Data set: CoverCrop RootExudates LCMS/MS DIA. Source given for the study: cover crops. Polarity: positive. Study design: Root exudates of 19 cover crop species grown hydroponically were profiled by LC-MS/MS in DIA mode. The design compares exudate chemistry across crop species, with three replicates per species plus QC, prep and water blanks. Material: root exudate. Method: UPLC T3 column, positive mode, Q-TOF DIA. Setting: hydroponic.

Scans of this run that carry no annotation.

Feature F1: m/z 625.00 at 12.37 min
201.0468   305; 279.0941   293
298.3112   139; 310.3110   349
471.2360   154; 485.3814   159
529.4081   310; 573.4336   580
574.4376   190; 612.4125   1000
612.9141   634; 613.4153   272
617.4602   726; 618.4628   215

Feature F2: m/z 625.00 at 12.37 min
201.0471   281; 279.0940   283
310.3115   237; 471.2363   159
485.3802   261; 529.4074   480
550.6281   157; 573.4337   716
574.4367   221; 612.4126   1000
612.9145   635; 613.4164   269
617.4603   584; 618.4633   186

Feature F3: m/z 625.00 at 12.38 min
201.0468   238; 279.0941   236
441.3543   229; 471.2365   149
485.3808   420; 529.4072   636
530.4107   173; 550.6287   170
573.4337   676; 574.4376   223
612.4122   1000; 612.9138   639
613.4163   246; 617.4597   387

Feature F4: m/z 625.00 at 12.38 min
201.0470   215; 279.0937   218
397.3287   191; 441.3547   376
485.3812   566; 529.4077   758
530.4116   216; 550.6288   224
573.4341   582; 574.4367   186
612.4122   1000; 612.9146   667
613.4159   260; 617.4595   219

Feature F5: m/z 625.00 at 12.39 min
201.0468   236; 279.0938   212
397.3290   264; 441.3538   550
485.3807   740; 486.3842   191
529.4073   805; 530.4106   224
550.6285   601; 551.6318   230
573.4332   455; 612.4119   1000
612.9137   645; 613.4160   250

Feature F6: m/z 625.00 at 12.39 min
201.0467   103; 279.0935   105
397.3287   168; 441.3548   350
485.3811   422; 486.3848   108
529.4072   340; 530.4112   100
550.6285   1000; 551.6316   387
573.4332   141; 612.4117   490
612.9134   317; 613.4156   125

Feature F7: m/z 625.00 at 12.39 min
201.0468   40; 397.3286   70
441.3542   145; 471.2365   41
485.3811   157; 486.3853   42
529.4073   101; 550.6284   1000
551.6315   408; 552.6349   73
576.4228   42; 612.4120   179
612.9139   110; 613.4151   42

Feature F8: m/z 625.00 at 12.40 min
279.0941   29; 397.3281   50
441.3542   122; 471.2362   60
485.3807   109; 486.3844   30
529.4067   55; 550.6284   1000
551.6326   391; 552.6344   69
576.4227   55; 612.4124   125
612.9141   78; 613.4160   32

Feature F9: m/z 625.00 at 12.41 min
441.3529   23; 471.2365   95
550.6287   1000; 551.6320   408
552.6368   66; 576.4238   26
612.4135   24

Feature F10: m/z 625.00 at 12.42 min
471.2361   103; 472.2400   22
550.6288   1000; 551.6318   390
552.6369   68

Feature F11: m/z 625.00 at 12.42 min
471.2364   124; 472.2401   25
550.6282   1000; 551.6321   394
552.6366   65

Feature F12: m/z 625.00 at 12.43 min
256.2640   27; 471.2362   127
472.2402   27; 550.6285   1000
551.6312   394; 552.6345   70

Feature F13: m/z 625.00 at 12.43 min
256.2640   91; 471.2368   136
472.2400   27; 550.6286   1000
551.6314   381; 552.6344   66
612.4130   21

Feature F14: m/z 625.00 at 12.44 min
256.2641   231; 257.2676   43
471.2365   103; 472.2404   21
550.6288   1000; 551.6312   361
552.6379   57; 612.4122   30

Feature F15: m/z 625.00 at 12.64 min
201.0470   451; 207.0329   286
223.0643   251; 256.2639   1000
266.9997   375; 279.0937   493
281.0506   264; 338.3419   767
341.0184   245; 355.0701   945
356.0712   294; 371.1010   520
550.6283   572; 567.3864   410

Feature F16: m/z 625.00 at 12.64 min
201.0467   435; 207.0323   301
256.2640   393; 266.9995   412
279.0939   437; 281.0511   292
338.3416   276; 341.0178   279
355.0697   1000; 356.0702   314
371.1008   571; 550.6280   562
567.3863   424; 622.4764   364

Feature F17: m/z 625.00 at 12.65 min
201.0464   425; 207.0328   307
223.0638   258; 266.9994   416
279.0937   471; 281.0513   291
341.0187   265; 355.0698   1000
356.0701   319; 371.1010   595
550.6282   506; 551.6318   200
567.3862   438; 622.4763   505

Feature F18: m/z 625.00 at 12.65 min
201.0468   561; 207.0327   287
223.0644   266; 267.0000   401
279.0937   514; 281.0513   297
341.0183   274; 355.0700   1000
356.0712   328; 371.1012   576
550.6277   582; 567.3861   512
622.4761   839; 623.4797   292

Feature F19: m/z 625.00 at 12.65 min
100.0764   249; 201.0465   560
207.0324   227; 266.9992   332
279.0939   558; 281.0512   250
355.0698   835; 356.0704   242
371.1009   460; 550.6285   570
567.3865   488; 604.4540   348
622.4759   1000; 623.4791   350

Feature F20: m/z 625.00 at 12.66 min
100.0761   228; 135.1173   202
201.0467   393; 279.0936   376
303.3048   189; 321.3152   207
338.3418   429; 355.0702   445
371.1017   232; 550.6282   391
567.3860   305; 604.4526   345
622.4758   1000; 623.4789   367

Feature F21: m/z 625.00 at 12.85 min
89.0602   123; 100.0764   113
133.0863   224; 166.0905   80
177.1121   116; 201.0464   234
279.0938   226; 312.3262   1000
313.3296   204; 413.3237   91
598.3969   94; 620.4101   811
620.9115   526; 621.4138   217

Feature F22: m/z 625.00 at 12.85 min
89.0601   95; 100.0761   84
133.0861   169; 177.1130   94
188.1034   70; 201.0469   184
279.0942   181; 312.3264   550
313.3292   95; 598.3962   145
598.8967   86; 620.4095   1000
620.9116   694; 621.4130   251

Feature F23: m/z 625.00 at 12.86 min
89.0601   59; 100.0763   52
133.0862   103; 177.1124   60
201.0463   101; 279.0938   113
312.3265   198; 598.3969   186
598.8988   116; 599.4008   48
620.4099   1000; 620.9113   653
621.4136   251; 621.9150   69

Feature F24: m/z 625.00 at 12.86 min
89.0599   47; 100.0760   43
133.0863   81; 177.1128   45
201.0462   78; 279.0933   87
312.3262   75; 598.3960   234
598.8984   164; 599.3998   60
620.4092   1000; 620.9112   670
621.4131   266; 621.9138   66

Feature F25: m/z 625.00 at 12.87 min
89.0598   34; 100.0761   36
133.0863   66; 177.1128   37
201.0469   67; 279.0931   66
576.3851   45; 598.3964   349
598.8981   220; 599.4008   81
620.4094   1000; 620.9115   661
621.4132   242; 621.9144   71

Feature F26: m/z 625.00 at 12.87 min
89.0602   34; 133.0860   64
201.0466   61; 279.0937   66
576.3843   78; 576.8850   51
598.3967   481; 598.8985   316
599.4003   117; 599.9016   34
620.4095   1000; 620.9116   653
621.4137   247; 621.9149   64

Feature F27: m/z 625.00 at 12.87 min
133.0863   63; 201.0464   65
279.0935   67; 576.3835   164
576.8848   95; 598.3961   740
598.8984   467; 599.4004   167
599.9016   45; 606.3832   45
620.4093   1000; 620.9109   657
621.4133   239; 621.9142   63

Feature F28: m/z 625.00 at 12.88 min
133.0864   75; 201.0468   76
279.0935   73; 576.3840   319
576.8851   187; 577.3864   69
598.3967   1000; 598.8984   636
599.4008   239; 599.9018   60
606.3838   62; 620.4097   900
620.9116   586; 621.4133   220

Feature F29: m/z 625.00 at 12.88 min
133.0861   62; 201.0465   75
279.0934   79; 554.3701   63
576.3838   448; 576.8860   281
577.3878   101; 598.3968   1000
598.8986   637; 599.4008   233
606.3835   62; 620.4095   566
620.9116   372; 621.4131   141

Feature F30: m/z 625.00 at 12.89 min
133.0859   67; 201.0465   73
279.0937   70; 554.3700   128
554.8719   74; 576.3836   677
576.8853   420; 577.3868   150
598.3964   1000; 598.8986   646
599.4009   228; 620.4095   371
620.9108   229; 621.4135   94

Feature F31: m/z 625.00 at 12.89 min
133.0869   89; 201.0466   115
279.0940   122; 554.3707   275
554.8729   163; 576.3837   1000
576.8855   623; 577.3873   220
598.3968   978; 598.8987   618
599.4006   234; 620.4108   240
620.9115   144; 621.4141   68

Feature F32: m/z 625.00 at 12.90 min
133.0863   74; 201.0467   90
279.0935   97; 554.3702   394
554.8723   239; 555.3738   79
576.3837   1000; 576.8856   613
577.3864   218; 598.3966   607
598.8982   377; 599.4009   144
620.4099   103; 620.9120   67

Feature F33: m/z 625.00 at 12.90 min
133.0862   74; 201.0466   102
279.0937   106; 423.2159   71
532.3583   99; 554.3706   624
554.8728   355; 555.3740   118
576.3837   1000; 576.8858   618
577.3878   228; 598.3973   385
598.8986   245; 599.4014   91

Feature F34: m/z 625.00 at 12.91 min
133.0862   80; 201.0468   122
279.0938   131; 423.2149   97
532.3595   225; 532.8599   121
554.3708   955; 554.8725   550
555.3741   178; 576.3840   1000
576.8857   607; 577.3872   216
598.3966   240; 598.8981   148

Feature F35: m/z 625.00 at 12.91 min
133.0863   86; 201.0468   152
279.0938   156; 413.3239   93
423.2156   121; 532.3581   343
532.8595   212; 554.3705   1000
554.8724   596; 555.3737   216
576.3840   710; 576.8853   419
577.3879   160; 598.3964   117

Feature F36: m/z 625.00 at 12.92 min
201.0462   172; 279.0939   173
413.3240   101; 423.2147   142
515.2621   93; 532.3579   557
532.8593   299; 533.3606   105
554.3700   1000; 554.8724   593
555.3732   190; 576.3843   443
576.8852   250; 577.3880   97

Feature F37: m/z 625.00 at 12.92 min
201.0468   213; 279.0939   209
413.3248   128; 423.2145   190
510.3446   152; 515.2623   119
532.3574   800; 532.8591   451
533.3605   153; 554.3705   1000
554.8719   554; 555.3734   200
576.3837   282; 576.8845   155

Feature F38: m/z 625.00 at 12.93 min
100.0764   135; 201.0468   226
279.0935   255; 413.3243   145
423.2149   230; 510.3445   277
510.8467   147; 532.3577   1000
532.8589   553; 533.3622   194
554.3705   760; 554.8723   455
555.3739   158; 576.3844   143

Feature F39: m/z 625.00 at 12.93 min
100.0762   147; 133.0864   106
201.0469   256; 279.0934   264
413.3236   171; 423.2154   280
510.3440   423; 510.8466   231
515.2614   140; 532.3576   1000
532.8590   552; 533.3610   188
554.3705   486; 554.8719   262

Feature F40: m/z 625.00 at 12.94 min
100.0760   173; 201.0468   343
279.0937   390; 413.3247   204
423.2147   389; 510.3449   664
510.8459   394; 511.3466   121
515.2626   181; 532.3584   1000
532.8594   523; 533.3624   192
554.3706   299; 554.8728   165

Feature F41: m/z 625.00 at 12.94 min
100.0762   262; 201.0470   491
270.2805   204; 279.0941   518
413.3250   300; 423.2155   568
488.3331   244; 510.3446   1000
510.8471   529; 511.3501   189
515.2623   266; 532.3591   964
532.8592   472; 554.3710   202

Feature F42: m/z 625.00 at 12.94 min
100.0758   268; 201.0468   531
270.2798   437; 279.0939   470
352.3575   363; 413.3229   305
423.2153   605; 488.3317   358
510.3445   1000; 510.8470   551
511.3490   189; 515.2618   282
532.3586   558; 532.8601   320

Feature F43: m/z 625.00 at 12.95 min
100.0760   347; 201.0467   661
270.2794   863; 279.0939   672
352.3579   741; 413.3233   397
423.2154   788; 488.3321   542
488.8344   265; 510.3448   1000
510.8464   519; 515.2625   356
532.3597   368; 554.5145   220

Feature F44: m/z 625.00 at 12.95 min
100.0760   283; 201.0468   546
270.2794   1000; 279.0937   594
352.3574   794; 353.3606   190
413.3242   313; 423.2153   698
488.3318   542; 488.8334   275
510.3447   600; 510.8456   306
515.2629   300; 554.5163   198

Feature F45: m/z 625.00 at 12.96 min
100.0761   277; 201.0468   527
270.2796   1000; 279.0937   548
352.3572   789; 353.3614   213
413.3244   306; 423.2154   692
488.3320   477; 488.8328   260
510.3447   343; 510.8457   176
515.2621   253; 554.5146   168

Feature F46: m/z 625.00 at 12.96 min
100.0765   271; 201.0469   614
270.2798   1000; 271.2833   179
279.0940   553; 352.3579   825
353.3614   184; 413.3234   319
423.2155   790; 466.3193   194
488.3327   485; 488.8340   228
510.3451   205; 515.2631   301

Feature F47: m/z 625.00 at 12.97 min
100.0761   339; 124.0870   173
201.0473   712; 270.2799   801
279.0938   667; 352.3580   697
413.3241   355; 423.2155   1000
424.2190   179; 443.3345   196
466.3202   286; 488.3319   440
488.8334   238; 515.2623   340

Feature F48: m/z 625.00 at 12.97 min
100.0761   327; 124.0868   167
201.0466   666; 270.2794   488
279.0934   679; 352.3577   434
413.3230   370; 423.2151   1000
424.2186   184; 443.3341   194
466.3180   321; 488.3316   301
515.2631   356; 578.4393   319

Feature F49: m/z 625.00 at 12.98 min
100.0757   322; 201.0468   590
270.2794   211; 279.0941   612
318.2228   161; 352.3580   199
413.3241   322; 423.2154   1000
424.2190   196; 443.3343   199
466.3191   278; 488.3313   168
515.2626   308; 578.4393   461

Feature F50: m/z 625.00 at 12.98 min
100.0761   304; 124.0871   161
133.0867   152; 201.0465   579
279.0935   615; 318.2217   145
413.3230   323; 423.2148   1000
424.2193   192; 443.3327   198
466.3184   211; 515.2618   280
578.4388   571; 579.4417   190

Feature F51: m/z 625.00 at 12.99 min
100.0761   325; 124.0873   163
133.0864   131; 201.0469   596
279.0941   646; 413.3248   302
423.2148   1000; 424.2192   203
443.3339   168; 457.3510   131
466.3186   137; 515.2634   275
578.4403   578; 579.4410   210

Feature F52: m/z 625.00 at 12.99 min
100.0760   293; 124.0873   149
133.0865   153; 201.0469   598
279.0938   625; 413.3235   283
423.2153   1000; 424.2185   181
443.3338   201; 460.3754   123
515.2626   251; 550.6292   133
578.4388   531; 579.4420   152

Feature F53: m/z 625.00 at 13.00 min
100.0762   317; 124.0872   140
133.0871   172; 201.0466   535
279.0938   560; 318.2222   145
413.3231   245; 423.2155   1000
424.2190   199; 443.3336   173
460.3777   125; 515.2630   246
550.6298   120; 578.4390   410

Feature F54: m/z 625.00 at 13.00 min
100.0759   296; 124.0874   160
133.0871   157; 201.0471   547
279.0948   549; 304.2094   138
318.2225   131; 413.3241   260
423.2161   1000; 424.2192   182
443.3343   182; 457.3506   117
515.2642   220; 578.4395   231

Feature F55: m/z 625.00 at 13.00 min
100.0761   313; 124.0870   127
133.0865   162; 201.0465   488
279.0938   504; 304.2095   158
318.2214   124; 326.3423   121
413.3235   237; 423.2153   1000
424.2187   181; 443.3327   169
515.2639   203; 578.4382   135

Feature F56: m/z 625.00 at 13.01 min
100.0760   292; 124.0876   171
133.0868   153; 201.0471   598
250.1787   169; 279.0941   616
304.2095   165; 326.3417   198
413.3242   238; 423.2156   1000
424.2196   185; 443.3328   188
515.2640   191; 604.4547   155

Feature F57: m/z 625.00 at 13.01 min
100.0762   297; 124.0870   149
133.0867   165; 201.0465   604
250.1785   255; 279.0941   642
304.2083   133; 326.3420   267
413.3241   207; 423.2158   1000
424.2197   193; 443.3331   182
515.2626   154; 604.4540   143

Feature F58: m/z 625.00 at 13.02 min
100.0761   302; 124.0876   151
133.0870   167; 201.0469   633
250.1779   348; 279.0941   633
326.3420   300; 413.3234   208
423.2155   1000; 424.2190   195
443.3336   187; 515.2640   143
580.4543   144; 604.4547   138

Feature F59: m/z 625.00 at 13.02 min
100.0763   310; 124.0869   141
133.0865   152; 201.0470   617
250.1787   420; 279.0941   596
320.2370   131; 326.3421   302
413.3239   179; 423.2155   1000
424.2196   199; 443.3327   183
515.2639   129; 580.4558   159

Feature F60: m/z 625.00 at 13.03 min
100.0758   300; 124.0871   159
133.0866   179; 201.0468   579
250.1781   372; 279.0939   583
318.2227   141; 326.3425   240
413.3235   168; 423.2149   1000
424.2186   201; 443.3340   185
457.3501   142; 580.4551   205

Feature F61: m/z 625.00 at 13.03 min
100.0759   285; 124.0873   151
133.0863   144; 201.0466   580
250.1777   266; 279.0942   601
318.2234   125; 326.3427   185
413.3241   153; 423.2156   1000
424.2194   197; 443.3335   160
580.4565   205; 606.4824   163

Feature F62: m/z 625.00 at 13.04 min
100.0762   295; 124.0876   146
201.0465   529; 250.1782   176
279.0940   558; 318.2226   124
320.2380   126; 413.3242   143
423.2156   1000; 424.2190   200
443.3340   157; 457.3515   124
580.4546   214; 606.4814   232

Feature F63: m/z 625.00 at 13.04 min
100.0763   305; 124.0870   148
133.0864   148; 201.0468   583
279.0940   562; 308.2382   124
320.2383   124; 413.3235   129
423.2154   1000; 424.2189   167
443.3347   159; 580.4551   227
606.4818   369; 607.4843   120

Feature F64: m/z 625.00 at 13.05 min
100.0761   313; 124.0874   143
133.0863   127; 201.0470   603
279.0944   632; 308.2384   126
318.2222   117; 423.2161   1000
424.2190   175; 443.3362   165
457.3513   117; 580.4555   186
606.4826   483; 607.4855   162

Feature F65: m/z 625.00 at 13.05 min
100.0763   303; 124.0880   151
133.0866   130; 201.0467   526
279.0938   525; 318.2227   111
320.2389   117; 413.3242   113
423.2153   1000; 424.2195   176
443.3337   154; 580.4562   167
606.4814   560; 607.4846   191

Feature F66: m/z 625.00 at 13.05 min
100.0760   319; 124.0872   165
133.0868   152; 201.0468   580
279.0937   650; 318.2230   126
423.2153   1000; 424.2185   209
443.3337   184; 457.3513   119
580.4561   173; 601.4666   207
606.4819   591; 607.4850   215

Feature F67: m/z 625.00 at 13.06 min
100.0759   313; 124.0868   134
133.0870   167; 201.0466   692
279.0933   606; 318.2212   125
423.2149   1000; 424.2179   176
443.3266   220; 457.3503   124
580.4561   152; 601.4643   368
606.4805   508; 607.4835   168

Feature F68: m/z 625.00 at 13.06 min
100.0760   327; 124.0872   153
133.0870   155; 201.0469   663
279.0939   657; 358.3470   132
423.2157   1000; 424.2185   190
443.3284   244; 557.4398   165
601.4656   605; 602.4700   180
606.4820   385; 607.4835   159

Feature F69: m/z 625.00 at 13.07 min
100.0762   342; 124.0873   149
133.0867   152; 201.0466   610
279.0939   639; 358.3473   144
423.2152   1000; 424.2186   194
443.3239   379; 457.3504   137
557.4385   268; 601.4659   891
602.4682   303; 606.4807   301

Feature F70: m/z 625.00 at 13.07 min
100.0762   321; 124.0866   143
133.0868   154; 201.0469   569
279.0942   581; 358.3474   139
423.2152   896; 424.2191   158
443.3207   336; 557.4388   422
558.4429   127; 601.4653   1000
602.4690   339; 606.4830   153

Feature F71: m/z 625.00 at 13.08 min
100.0760   300; 124.0874   145
133.0864   129; 201.0465   512
279.0942   523; 320.2376   129
423.2155   780; 424.2199   134
443.3204   344; 513.4127   195
557.4396   685; 558.4424   194
601.4652   1000; 602.4694   349

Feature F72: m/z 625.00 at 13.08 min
100.0759   346; 124.0867   130
201.0467   570; 279.0939   574
358.3468   140; 423.2151   817
424.2191   165; 443.3216   380
457.3506   135; 513.4135   394
557.4388   967; 558.4431   297
601.4655   1000; 602.4690   333

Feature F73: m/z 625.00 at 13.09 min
100.0764   274; 124.0880   143
201.0467   495; 279.0936   492
423.2155   672; 443.3240   265
457.3518   143; 469.3859   153
513.4130   530; 514.4172   154
557.4391   1000; 558.4429   305
601.4656   653; 602.4694   204

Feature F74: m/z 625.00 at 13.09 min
100.0760   265; 124.0869   134
201.0466   432; 279.0938   431
423.2152   618; 443.3267   190
457.3506   124; 469.3854   288
513.4129   783; 514.4172   208
557.4392   1000; 558.4423   310
601.4647   412; 602.4705   136

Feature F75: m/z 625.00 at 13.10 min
100.0757   239; 201.0467   448
279.0936   475; 358.3482   125
423.2153   563; 425.3607   145
443.3306   166; 469.3859   486
470.3896   132; 513.4126   1000
514.4163   282; 557.4394   921
558.4424   273; 601.4653   227

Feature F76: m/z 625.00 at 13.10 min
100.0761   234; 124.0872   109
201.0467   396; 279.0938   383
423.2153   441; 425.3604   230
443.3322   116; 457.3482   116
469.3865   610; 470.3891   153
513.4127   1000; 514.4166   266
557.4393   566; 558.4422   172

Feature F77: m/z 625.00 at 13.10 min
100.0761   248; 124.0873   116
201.0467   434; 279.0937   462
284.2946   195; 423.2151   417
425.3596   347; 443.3337   125
457.3506   113; 469.3865   856
470.3909   208; 513.4125   1000
514.4160   268; 557.4390   390

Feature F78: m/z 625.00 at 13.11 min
100.0761   279; 201.0471   506
279.0939   512; 284.2953   507
423.2153   441; 425.3601   532
429.3726   188; 443.3331   124
457.3488   139; 469.3863   1000
470.3895   250; 513.4127   924
514.4161   265; 557.4392   216

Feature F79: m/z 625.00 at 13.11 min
100.0760   292; 201.0466   542
279.0940   523; 284.2957   1000
285.2994   194; 423.2154   421
425.3607   636; 429.3725   352
443.3337   159; 457.3496   148
469.3867   993; 470.3897   254
513.4131   702; 514.4167   175

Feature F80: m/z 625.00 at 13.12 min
100.0760   179; 201.0467   317
279.0945   331; 284.2954   1000
285.2988   177; 423.2154   242
425.3604   444; 426.3636   96
429.3730   292; 443.3340   101
457.3498   110; 469.3866   512
470.3895   130; 513.4136   292

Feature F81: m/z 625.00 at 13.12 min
100.0764   143; 201.0469   256
279.0940   252; 284.2954   1000
285.2983   181; 423.2154   182
425.3609   291; 429.3726   246
441.2989   82; 443.3342   76
448.3761   82; 457.3481   79
469.3862   268; 513.4125   129

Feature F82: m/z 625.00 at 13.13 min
100.0760   135; 201.0469   210
279.0941   232; 284.2955   1000
285.2988   194; 423.2148   138
425.3601   177; 429.3717   195
441.2988   86; 448.3757   124
457.3511   81; 469.3871   137
513.4126   85; 618.4691   82

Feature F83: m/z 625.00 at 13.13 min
100.0760   149; 201.0468   287
279.0937   283; 284.2952   1000
285.2983   189; 423.2149   152
425.3603   123; 429.3724   191
441.2990   128; 443.3331   70
448.3757   228; 457.3499   87
469.3860   84; 618.4703   123

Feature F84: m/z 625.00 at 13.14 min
100.0762   203; 124.0879   83
201.0468   358; 279.0940   375
284.2954   1000; 285.2992   183
423.2149   169; 429.3727   178
441.2984   223; 443.3346   111
448.3761   349; 449.3803   99
457.3500   126; 618.4695   147

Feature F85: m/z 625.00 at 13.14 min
100.0758   350; 124.0871   157
201.0469   695; 279.0940   712
284.2953   1000; 285.2977   161
423.2154   245; 429.3737   188
441.2985   409; 443.3323   198
448.3757   568; 449.3794   155
457.3489   246; 618.4705   205

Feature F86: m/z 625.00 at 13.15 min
100.0763   559; 124.0866   232
201.0466   999; 279.0938   1000
284.2956   824; 423.2144   334
441.2990   749; 442.3022   215
443.3321   270; 448.3761   706
457.3501   346; 487.3615   196
559.2888   238; 618.4705   221

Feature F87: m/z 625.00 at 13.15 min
100.0763   570; 124.0872   235
201.0467   965; 279.0936   1000
280.0979   213; 284.2948   366
423.2152   312; 441.2982   915
442.3013   230; 443.3339   324
448.3755   476; 457.3500   428
513.4122   196; 559.2889   273

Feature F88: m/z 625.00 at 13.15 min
100.0761   481; 124.0873   199
201.0467   896; 279.0940   1000
280.0976   179; 320.2387   167
332.2373   154; 423.2153   253
441.2982   922; 442.3030   243
443.3336   257; 448.3763   234
457.3500   387; 559.2888   234

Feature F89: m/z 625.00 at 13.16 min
100.0760   575; 124.0874   224
201.0465   970; 279.0941   933
332.2385   186; 334.2548   186
423.2154   257; 429.3178   178
441.2992   1000; 442.3016   293
443.3329   259; 457.3502   405
469.3866   190; 559.2905   300

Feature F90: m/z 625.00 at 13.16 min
100.0761   528; 124.0865   190
201.0468   873; 279.0940   996
332.2372   184; 334.2539   200
385.2198   182; 423.2162   212
441.2980   1000; 442.3012   258
443.3330   242; 457.3495   486
459.2934   265; 559.2897   310

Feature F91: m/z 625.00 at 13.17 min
100.0758   510; 124.0875   216
201.0471   818; 279.0938   826
334.2531   173; 385.2194   243
441.2982   1000; 442.3022   255
443.3332   252; 457.3497   416
459.2932   446; 469.3852   172
471.3079   199; 559.2895   321
